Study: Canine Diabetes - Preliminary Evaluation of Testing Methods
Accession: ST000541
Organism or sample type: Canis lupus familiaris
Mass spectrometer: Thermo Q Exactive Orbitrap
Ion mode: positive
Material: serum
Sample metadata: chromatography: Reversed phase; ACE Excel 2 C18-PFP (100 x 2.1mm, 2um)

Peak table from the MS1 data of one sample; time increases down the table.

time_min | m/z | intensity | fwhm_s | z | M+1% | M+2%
0.73 | 87.0440 | 7.1e5 | 3 | - | - | -
0.73 | 96.0676 | 6.4e5 | 2 | - | - | -
0.73 | 186.0750 | 6.4e5 | 3 | - | - | -
0.73 | 224.1126 | 5.5e5 | 3 | - | - | -
0.73 | 360.1487 | 4.5e5 | 2 | - | - | -
0.73 | 115.0753 | 3.9e5 | 49 | - | - | -
0.74 | 247.0595 | 7.9e5 | 2 | - | - | -
0.74 | 168.0650 | 7.4e5 | 2 | - | - | -
0.74 | 343.1225 | 7.1e5 | 2 | - | - | -
0.74 | 380.1062 | 6.6e5 | 2 | - | - | -
0.74 | 409.1113 | 6.2e5 | 2 | - | - | -
0.74 | 315.1267 | 6.0e5 | 2 | - | - | -
0.74 | 298.0608 | 5.6e5 | 2 | - | - | -
0.74 | 81.0335 | 4.5e5 | 2 | - | - | -
0.74 | 91.0389 | 4.3e5 | 2 | - | - | -
0.74 | 183.0855 | 3.8e5 | 2 | - | - | -
0.74 | 162.0756 | 3.3e5 | 3 | - | - | -
0.74 | 81.0442 | 3.3e5 | 2 | - | - | -
0.74 | 88.0392 | 3.0e5 | 3 | - | - | -
0.74 | 73.0283 | 2.8e5 | 2 | - | - | -
0.74 | 131.0469 | 2.6e5 | 2 | - | - | -
0.74 | 203.3536 | 2.0e5 | 3 | - | - | -
0.74 | 247.0415 | 9.2e5 | 2 | - | - | -
0.74 | 229.0492 | 7.1e5 | 2 | - | - | -
0.74 | 407.0745 | 5.0e5 | 2 | - | - | -
0.74 | 154.0474 | 3.1e5 | 2 | - | - | -
0.74 | 385.1435 | 2.9e5 | 2 | - | - | -
0.74 | 179.0544 | 2.5e5 | 5 | - | - | -
0.74 | 259.5722 | 2.2e5 | 1 | - | - | -
0.74 | 243.1073 | 1.8e5 | 2 | - | - | -
0.74 | 337.1719 | 1.1e5 | 2 | - | - | -
0.75 | 263.0844 | 9.7e5 | 2 | - | - | -
0.75 | 468.1404 | 6.7e5 | 2 | - | - | -
0.75 | 252.1072 | 5.4e5 | 2 | - | - | -
0.75 | 467.1435 | 1.9e5 | 2 | - | - | -
0.75 | 196.0810 | 1.8e5 | 2 | - | - | -
0.75 | 234.0967 | 1.8e5 | 2 | - | - | -
0.75 | 274.0893 | 1.7e5 | 2 | - | - | -
0.75 | 403.1545 | 1.4e5 | 2 | - | - | -
0.76 | 296.0652 | 9.6e5 | 2 | 1 | 11 | -
0.76 | 175.0821 | 6.6e5 | 2 | - | - | -
0.76 | 445.0850 | 2.9e5 | 3 | - | - | -
0.76 | 325.0552 | 2.8e5 | 2 | - | - | -
0.76 | 238.5633 | 2.7e5 | 2 | - | - | -
0.76 | 212.1023 | 2.6e5 | 2 | - | - | -
0.76 | 332.1442 | 2.2e5 | 3 | - | - | -
0.76 | 121.5698 | 1.6e5 | 2 | - | - | -
0.76 | 389.1651 | 1.5e5 | 1 | - | - | -
0.76 | 78.0662 | 1.2e5 | 2 | - | - | -
0.76 | 234.1073 | 1.1e5 | 1 | - | - | -
0.76 | 309.1282 | 8.5e5 | 3 | 1 | 12 | -
0.76 | 154.1336 | 6.6e5 | 1 | - | - | -
0.76 | 263.1107 | 6.4e5 | 2 | - | - | -
0.76 | 262.0151 | 3.2e5 | 2 | - | - | -
0.76 | 122.0266 | 2.7e5 | 2 | - | - | -
0.76 | 186.1236 | 2.2e5 | 2 | - | - | -
0.76 | 210.9673 | 2.2e5 | 2 | - | - | -
0.76 | 200.1011 | 1.7e5 | 4 | - | - | -
0.76 | 435.0567 | 1.7e5 | 2 | - | - | -
0.76 | 261.0476 | 1.6e5 | 2 | - | - | -
0.76 | 240.1310 | 1.5e5 | 1 | - | - | -
0.76 | 141.0656 | 1.4e5 | 2 | - | - | -
0.76 | 263.0073 | 1.3e5 | 1 | - | - | -
0.76 | 124.0367 | 1.3e5 | 1 | - | - | -
0.76 | 105.0545 | 1.1e5 | 3 | - | - | -
0.76 | 191.1132 | 1.0e5 | 1 | - | - | -
0.77 | 150.1122 | 8.6e5 | 1 | - | - | -
0.77 | 353.0801 | 8.4e5 | 1 | - | - | -
0.77 | 233.1490 | 4.3e5 | 2 | - | - | -
0.77 | 74.0233 | 3.8e5 | 3 | - | - | -
0.77 | 331.0965 | 3.0e5 | 1 | - | - | -
0.77 | 175.0712 | 1.6e5 | 1 | - | - | -
0.77 | 375.0595 | 1.6e5 | 1 | - | - | -
0.77 | 144.0087 | 1.5e5 | 2 | - | - | -
0.77 | 330.9979 | 1.3e5 | 2 | - | - | -
0.77 | 451.0285 | 1.2e5 | 2 | - | - | -
0.77 | 216.0565 | 1.2e5 | 1 | - | - | -
0.77 | 111.0551 | 1.2e5 | 2 | - | - | -
0.77 | 315.0252 | 9.5e4 | 2 | - | - | -
0.77 | 363.1299 | 5.2e5 | 2 | - | - | -
0.77 | 373.1797 | 4.2e5 | 1 | - | - | -
0.77 | 341.1479 | 2.1e5 | 1 | - | - | -
0.77 | 384.0626 | 1.9e5 | 2 | - | - | -
0.77 | 289.1497 | 1.8e5 | 2 | - | - | -
0.77 | 223.9654 | 1.7e5 | 3 | - | - | -
0.77 | 100.0754 | 9.5e4 | 2 | - | - | -
0.77 | 160.0732 | 8.6e4 | 1 | - | - | -
0.77 | 143.0335 | 8.5e4 | 2 | - | - | -
0.77 | 191.9619 | 8.2e4 | 1 | - | - | -
0.78 | 83.0215 | 7.9e5 | 4 | - | - | -
0.78 | 119.0337 | 6.0e5 | 3 | - | - | -
0.78 | 164.1279 | 5.8e5 | 2 | - | - | -
0.78 | 156.0418 | 5.3e5 | 4 | - | - | -
0.78 | 210.0165 | 5.0e5 | 2 | - | - | -
0.78 | 265.0223 | 5.0e5 | 6 | - | - | -
0.78 | 255.1068 | 4.8e5 | 2 | - | - | -
0.78 | 113.0708 | 4.8e5 | 3 | - | - | -
0.78 | 220.0663 | 4.8e5 | 2 | - | - | -
0.78 | 180.0434 | 4.6e5 | 2 | - | - | -
0.78 | 177.0993 | 4.0e5 | 2 | - | - | -
0.78 | 315.1627 | 3.8e5 | 1 | - | - | -
0.78 | 200.0437 | 3.0e5 | 3 | - | - | -
0.78 | 217.1291 | 3.0e5 | 1 | - | - | -
0.78 | 70.0650 | 2.9e5 | 2 | - | - | -
0.78 | 394.1120 | 1.7e5 | 2 | - | - | -
0.78 | 351.1965 | 1.7e5 | 2 | - | - | -
0.78 | 270.9658 | 1.3e5 | 2 | - | - | -
0.78 | 130.0974 | 1.3e5 | 2 | - | - | -
0.78 | 196.0634 | 1.2e5 | 2 | - | - | -
0.78 | 98.9841 | 9.9e4 | 1 | - | - | -
0.78 | 110.0599 | 8.8e4 | 1 | - | - | -
0.78 | 151.0291 | 7.7e4 | 1 | - | - | -
0.78 | 208.0811 | 5.2e5 | 2 | - | - | -
0.78 | 173.0416 | 4.9e5 | 6 | - | - | -
0.78 | 269.0534 | 3.3e5 | 1 | - | - | -
0.78 | 357.0692 | 3.3e5 | 2 | - | - | -
0.78 | 129.0907 | 2.7e5 | 21 | - | - | -
0.78 | 105.0259 | 2.5e5 | 2 | - | - | -
0.78 | 237.0382 | 2.2e5 | 2 | - | - | -
0.78 | 182.9505 | 1.6e5 | 2 | - | - | -
0.78 | 186.0517 | 1.4e5 | 2 | - | - | -
0.78 | 94.0052 | 1.0e5 | 2 | - | - | -
0.78 | 255.0637 | 9.9e4 | 1 | - | - | -
0.78 | 85.0648 | 9.7e4 | 2 | - | - | -
0.79 | 310.1126 | 9.5e5 | 3 | 1 | 10 | -
0.79 | 146.0811 | 7.4e5 | 4 | - | - | -
0.79 | 203.0149 | 6.3e5 | 2 | - | - | -
0.79 | 95.5227 | 5.7e5 | 2 | - | - | -
0.79 | 360.1486 | 3.8e5 | 2 | - | - | -
0.79 | 192.9790 | 3.4e5 | 2 | - | - | -
0.79 | 104.5280 | 3.4e5 | 2 | - | - | -
0.79 | 238.9907 | 2.6e5 | 2 | - | - | -
0.79 | 279.0651 | 2.5e5 | 1 | - | - | -
0.79 | 219.0831 | 2.3e5 | 2 | - | - | -
0.79 | 230.0627 | 2.3e5 | 2 | - | - | -
0.79 | 305.0166 | 2.1e5 | 2 | - | - | -
0.79 | 321.0781 | 2.0e5 | 2 | - | - | -
0.79 | 148.0962 | 1.7e5 | 1 | - | - | -
0.80 | 131.0562 | 7.7e5 | 3 | - | - | -
0.80 | 160.0478 | 5.8e5 | 2 | - | - | -
0.80 | 168.0426 | 3.9e5 | 1 | - | - | -
0.80 | 289.0444 | 3.7e5 | 2 | - | - | -
0.80 | 332.0939 | 3.4e5 | 2 | - | - | -
0.80 | 317.0946 | 3.2e5 | 2 | - | - | -
0.80 | 107.0309 | 2.6e5 | 2 | - | - | -
0.80 | 138.0239 | 2.2e5 | 3 | - | - | -
0.80 | 352.2427 | 8.3e5 | 2 | - | - | -
0.80 | 189.0334 | 6.2e5 | 3 | - | - | -
0.80 | 268.0556 | 5.5e5 | 2 | - | - | -
0.80 | 284.1334 | 3.4e5 | 3 | - | - | -
0.80 | 99.0187 | 2.5e5 | 3 | - | - | -
0.80 | 377.0602 | 1.1e5 | 2 | - | - | -
0.81 | 178.0244 | 9.1e5 | 2 | - | - | -
0.81 | 222.0964 | 5.6e5 | 2 | - | - | -
0.81 | 113.0322 | 5.4e5 | 3 | - | - | -
0.81 | 105.0674 | 4.8e5 | 2 | - | - | -
0.81 | 119.5157 | 3.6e5 | 2 | - | - | -
0.81 | 149.0340 | 3.2e5 | 4 | - | - | -
0.81 | 73.0396 | 2.8e5 | 3 | - | - | -
0.81 | 203.1385 | 2.8e5 | 2 | - | - | -
0.81 | 292.1021 | 2.2e5 | 2 | - | - | -
0.81 | 355.0411 | 2.0e5 | 2 | - | - | -
0.81 | 178.0893 | 1.4e5 | 2 | - | - | -
0.81 | 248.9464 | 1.1e5 | 3 | - | - | -
0.82 | 140.0290 | 8.2e5 | 3 | - | - | -
0.82 | 243.0032 | 6.2e5 | 3 | - | - | -
0.82 | 191.1020 | 4.9e5 | 4 | - | - | -
0.82 | 113.0233 | 4.8e5 | 297 | - | - | -
0.82 | 105.1040 | 4.3e5 | 4 | - | - | -
0.82 | 99.0552 | 3.7e5 | 104 | - | - | -
0.82 | 177.0867 | 3.2e5 | 3 | - | - | -
0.82 | 160.9641 | 1.3e5 | 8 | - | - | -
0.83 | 129.0545 | 9.7e5 | 6 | - | - | -
0.83 | 187.0572 | 9.3e5 | 5 | - | - | -
0.83 | 275.1342 | 7.4e5 | 3 | - | - | -
0.83 | 231.0105 | 7.2e5 | 4 | - | - | -
0.83 | 134.0446 | 7.1e5 | 2 | - | - | -
0.83 | 131.5333 | 5.8e5 | 4 | - | - | -
0.83 | 243.1827 | 5.7e5 | 3 | - | - | -
0.83 | 111.0552 | 4.0e5 | 4 | - | - | -
0.83 | 151.0390 | 3.9e5 | 6 | - | - | -
0.83 | 114.0549 | 3.3e5 | 9 | - | - | -
0.83 | 130.5255 | 3.2e5 | 9 | - | - | -
0.83 | 111.0439 | 3.2e5 | 13 | - | - | -
0.83 | 249.0274 | 2.4e5 | 3 | - | - | -
0.83 | 228.1070 | 2.1e5 | 4 | - | - | -
0.83 | 204.0295 | 2.0e5 | 2 | - | - | -
0.83 | 280.9944 | 1.9e5 | 7 | - | - | -
0.83 | 155.1064 | 9.8e4 | 15 | - | - | -
0.85 | 139.5308 | 9.5e5 | 8 | - | - | -
0.85 | 226.0550 | 8.5e5 | 4 | - | - | -
0.85 | 133.0494 | 5.8e5 | 4 | - | - | -
0.85 | 119.0698 | 5.5e5 | 3 | - | - | -
0.85 | 266.1229 | 4.9e5 | 4 | - | - | -
0.85 | 159.0623 | 4.4e5 | 3 | - | - | -
0.85 | 200.0228 | 4.0e5 | 2 | - | - | -
0.85 | 191.0181 | 3.2e5 | 4 | - | - | -
0.85 | 124.5252 | 2.8e5 | 3 | - | - | -
0.85 | 149.9401 | 2.6e5 | 16 | - | - | -
0.85 | 88.5207 | 2.4e5 | 8 | - | - | -
